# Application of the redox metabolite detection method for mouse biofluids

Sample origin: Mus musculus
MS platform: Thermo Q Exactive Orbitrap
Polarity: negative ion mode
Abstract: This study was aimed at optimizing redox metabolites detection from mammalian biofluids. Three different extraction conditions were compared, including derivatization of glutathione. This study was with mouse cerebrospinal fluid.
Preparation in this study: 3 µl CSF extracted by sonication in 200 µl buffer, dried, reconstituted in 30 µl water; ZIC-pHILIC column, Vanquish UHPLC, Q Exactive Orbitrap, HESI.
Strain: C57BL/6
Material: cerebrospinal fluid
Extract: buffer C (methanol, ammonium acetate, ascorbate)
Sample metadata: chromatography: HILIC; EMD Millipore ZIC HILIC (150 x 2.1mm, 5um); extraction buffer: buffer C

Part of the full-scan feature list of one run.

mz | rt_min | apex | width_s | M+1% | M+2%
148.033 | 14.19 | 2.1e4 | 24 | - | -
151.040 | 14.21 | 1.5e5 | 279 | - | -
197.007 | 14.21 | 2.8e4 | 17 | - | -
223.134 | 14.21 | 2.5e4 | 5 | - | -
163.077 | 14.21 | 2.1e4 | 14 | - | -
207.139 | 14.21 | 1.9e4 | 71 | - | -
88.988 | 14.24 | 9.2e4 | 11 | - | -
123.902 | 14.24 | 2.1e4 | 33 | - | -
93.019 | 14.26 | 4.7e4 | 69 | - | -
254.982 | 14.26 | 3.5e4 | 17 | - | -
294.179 | 14.29 | 2.1e4 | 5 | - | -
145.014 | 14.31 | 1.8e5 | 108 | - | -
93.035 | 14.31 | 1.6e5 | 9 | - | -
163.113 | 14.31 | 2.3e4 | 105 | - | -
130.023 | 14.31 | 2.2e4 | 26 | - | -
119.035 | 14.31 | 2.0e4 | 20 | - | -
148.962 | 14.34 | 2.7e4 | 27 | - | -
280.207 | 14.34 | 2.0e4 | 13 | - | -
373.040 | 14.36 | 6.3e4 | 3 | - | -
359.043 | 14.36 | 5.0e4 | 3 | - | -
351.057 | 14.36 | 4.8e4 | 3 | - | -
332.063 | 14.36 | 3.1e4 | 3 | - | -
394.966 | 14.36 | 2.9e4 | 5 | - | -
175.033 | 14.36 | 3.1e4 | 8 | - | -
319.048 | 14.36 | 2.7e4 | 4 | - | -
99.009 | 14.39 | 1.4e5 | 68 | - | -
83.014 | 14.39 | 5.2e4 | 314 | - | -
400.868 | 14.39 | 2.6e4 | 9 | - | -
94.993 | 14.41 | 1.4e5 | 114 | - | -
134.047 | 14.41 | 2.6e4 | 8 | - | -
112.004 | 14.41 | 2.0e4 | 27 | - | -
144.976 | 14.41 | 2.0e4 | 11 | - | -
220.936 | 14.47 | 3.7e4 | 9 | - | -
221.182 | 14.47 | 3.0e4 | 7 | - | -
223.076 | 14.47 | 2.9e4 | 9 | - | -
93.001 | 14.49 | 5.1e4 | 494 | - | -
166.066 | 14.49 | 2.1e4 | 20 | - | -
359.043 | 14.51 | 3.4e4 | 6 | - | -
134.973 | 14.52 | 3.2e4 | 149 | - | -
351.057 | 14.52 | 2.7e4 | 6 | - | -
